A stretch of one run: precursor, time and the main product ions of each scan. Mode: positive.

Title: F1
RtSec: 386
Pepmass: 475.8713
x: [102.0550, 117.0783, 472.8780, 473.8730, 475.8710]
rel: [240, 72, 27, 878, 999]

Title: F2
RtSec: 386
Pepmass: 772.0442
x: [338.1027, 350.1026, 351.1053, 366.1218, 367.1291, 393.1086, 538.0615, 540.0594, 770.0459, 772.0439]
rel: [205, 999, 159, 149, 637, 261, 177, 165, 288, 608]

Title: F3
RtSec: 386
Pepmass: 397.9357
x: [160.0854, 171.9390, 173.9372, 223.8527, 249.8497, 251.8475, 253.8456, 293.1835, 319.1629, 397.9358]
rel: [137, 113, 120, 93, 482, 999, 453, 139, 123, 87]

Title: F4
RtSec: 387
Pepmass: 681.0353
x: [203.0931, 257.1147, 320.1465, 337.1730, 363.1525, 491.0788, 508.1053, 510.1036, 679.0380, 681.0355]
rel: [90, 114, 174, 281, 182, 111, 184, 199, 504, 999]

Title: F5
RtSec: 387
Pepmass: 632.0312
x: [191.0924, 218.0929, 238.1291, 242.1146, 259.1413, 430.0733, 432.0718, 614.0184, 630.0307, 632.0299]
rel: [498, 266, 396, 701, 999, 514, 516, 399, 263, 490]

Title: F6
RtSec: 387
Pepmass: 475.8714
x: [102.0550, 117.0783, 171.9391, 173.9368, 472.8787, 473.8728, 475.8708]
rel: [201, 63, 53, 46, 27, 882, 999]

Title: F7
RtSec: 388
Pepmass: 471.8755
x: [102.0550, 117.0784, 130.0857, 171.9390, 173.9371, 342.7786, 469.4158, 469.5381, 470.0385, 471.8745]
rel: [391, 127, 42, 106, 125, 29, 22, 47, 25, 999]

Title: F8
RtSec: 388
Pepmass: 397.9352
x: [160.0855, 171.9389, 173.9371, 223.8531, 249.8495, 251.8474, 253.8453, 262.1407, 293.1834, 319.1621]
rel: [113, 101, 99, 87, 477, 999, 456, 72, 120, 107]

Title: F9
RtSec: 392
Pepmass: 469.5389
x: [84.0811, 122.0713, 148.0869, 171.9390, 173.9369, 177.1133, 228.1455, 383.0740, 467.5406, 469.5388]
rel: [120, 83, 156, 999, 948, 161, 74, 92, 211, 807]

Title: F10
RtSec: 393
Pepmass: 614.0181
x: [138.0662, 209.1031, 221.1033, 238.1296, 264.1089, 270.1561, 296.1355, 441.0886, 612.0201, 614.0185]
rel: [115, 113, 232, 759, 441, 172, 236, 118, 483, 999]

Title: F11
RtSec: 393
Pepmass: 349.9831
x: [145.9425, 148.0869, 171.9392, 173.9370, 229.1198, 249.8500, 251.8479, 253.8458, 260.1611, 303.1679]
rel: [97, 333, 999, 979, 308, 259, 525, 259, 94, 144]

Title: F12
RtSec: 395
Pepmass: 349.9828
x: [143.9445, 145.9422, 148.0869, 171.9391, 173.9371, 229.1198, 249.8493, 251.8477, 253.8456, 303.1679]
rel: [99, 90, 300, 934, 999, 269, 275, 504, 251, 137]

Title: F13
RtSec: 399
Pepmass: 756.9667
x: [215.0924, 242.0912, 242.1143, 245.1145, 257.1142, 274.1407, 369.3260, 445.0733, 754.9681, 756.9662]
rel: [178, 115, 237, 309, 999, 414, 410, 154, 137, 384]

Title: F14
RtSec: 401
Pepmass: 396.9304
x: [160.0862, 171.9389, 173.9371, 217.1084, 223.8521, 245.1143, 249.8495, 251.8475, 253.8453, 319.1624]
rel: [95, 141, 139, 103, 86, 101, 555, 999, 429, 83]

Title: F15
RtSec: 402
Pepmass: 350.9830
x: [145.9420, 148.0869, 171.9388, 173.9367, 201.1129, 249.8493, 251.8479, 253.8456, 277.1880, 303.1678]
rel: [89, 314, 999, 914, 102, 236, 422, 254, 88, 106]

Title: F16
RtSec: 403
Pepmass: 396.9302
x: [160.0862, 171.9389, 173.9369, 217.1083, 223.8527, 245.1139, 249.8495, 251.8472, 253.8450, 319.1623]
rel: [86, 147, 152, 109, 94, 107, 492, 999, 401, 90]

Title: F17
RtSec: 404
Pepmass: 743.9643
x: [230.1141, 242.1143, 254.1145, 258.1331, 259.1407, 260.1432, 430.0733, 432.0712, 741.9656, 743.9638]
rel: [215, 545, 110, 150, 999, 146, 97, 117, 333, 345]

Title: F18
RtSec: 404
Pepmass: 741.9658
x: [230.1146, 242.1147, 254.1147, 258.1335, 259.1411, 260.1435, 430.0733, 432.0717, 739.9681, 741.9661]
rel: [220, 568, 127, 160, 999, 135, 155, 110, 104, 326]

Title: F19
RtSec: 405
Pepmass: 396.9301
x: [160.0862, 171.9392, 173.9368, 217.1084, 245.1142, 249.8497, 251.8476, 253.8455, 276.1565, 319.1629]
rel: [98, 229, 203, 88, 109, 503, 999, 438, 78, 99]

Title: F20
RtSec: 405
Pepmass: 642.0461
x: [174.0660, 191.0925, 200.0815, 205.1080, 217.1082, 219.0874, 234.0872, 608.0256, 610.0182, 612.0080]
rel: [254, 309, 269, 255, 831, 937, 510, 408, 954, 999]

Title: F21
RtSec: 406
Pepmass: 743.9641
x: [230.1150, 242.1148, 254.1149, 258.1336, 259.1412, 260.1436, 430.0735, 432.0715, 741.9670, 743.9650]
rel: [200, 543, 129, 157, 999, 142, 131, 157, 340, 368]

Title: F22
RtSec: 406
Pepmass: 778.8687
x: [148.0869, 160.0871, 177.1136, 218.1402, 248.1618, 260.1620, 277.1885, 528.0299, 776.8726, 778.8706]
rel: [999, 224, 96, 252, 157, 313, 650, 223, 386, 592]

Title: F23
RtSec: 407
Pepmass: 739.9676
x: [230.1150, 242.1148, 243.1175, 254.1149, 258.1337, 259.1413, 260.1436, 430.0736, 432.0712, 739.9691]
rel: [195, 498, 59, 128, 154, 999, 113, 168, 90, 169]

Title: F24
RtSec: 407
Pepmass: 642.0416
x: [174.0661, 191.0929, 200.0822, 217.1084, 219.0877, 234.0873, 608.0254, 610.0167, 611.0187, 612.0065]
rel: [282, 330, 210, 650, 999, 579, 288, 770, 200, 931]

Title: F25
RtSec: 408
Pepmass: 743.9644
x: [230.1146, 242.1144, 254.1147, 258.1335, 259.1410, 260.1436, 430.0733, 432.0715, 741.9665, 743.9645]
rel: [195, 539, 130, 163, 999, 136, 124, 146, 328, 342]

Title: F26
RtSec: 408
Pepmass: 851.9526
x: [338.1027, 350.1030, 351.1059, 366.1215, 367.1294, 368.1319, 393.1089, 540.0605, 849.9551, 851.9537]
rel: [292, 999, 162, 174, 806, 129, 241, 169, 418, 416]

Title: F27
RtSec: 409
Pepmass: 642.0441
x: [171.9391, 174.0660, 191.0927, 217.1083, 219.0874, 234.0874, 608.0251, 610.0154, 612.0047, 613.0070]
rel: [199, 276, 310, 468, 999, 577, 221, 665, 897, 200]

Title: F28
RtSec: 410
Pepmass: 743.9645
x: [230.1145, 242.1147, 254.1149, 258.1337, 259.1411, 260.1438, 430.0737, 432.0716, 741.9678, 743.9653]
rel: [183, 523, 117, 140, 999, 130, 142, 160, 342, 330]

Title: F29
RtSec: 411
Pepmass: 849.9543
x: [338.1029, 350.1027, 351.1046, 366.1216, 367.1293, 393.1090, 538.0616, 540.0604, 847.9560, 849.9545]
rel: [310, 999, 135, 142, 759, 227, 154, 127, 128, 360]

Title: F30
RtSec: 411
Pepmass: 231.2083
x: [96.0805, 231.2081]
rel: [29, 999]

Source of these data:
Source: Agelas (sponge)
Preparation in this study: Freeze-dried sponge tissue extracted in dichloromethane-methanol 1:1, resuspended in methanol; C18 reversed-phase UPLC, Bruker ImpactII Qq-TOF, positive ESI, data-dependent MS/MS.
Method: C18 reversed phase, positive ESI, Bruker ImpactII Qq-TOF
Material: frozen sponge tissue
Extract: dichloromethane-methanol (1:1)
Setting: Solomon Islands
Study: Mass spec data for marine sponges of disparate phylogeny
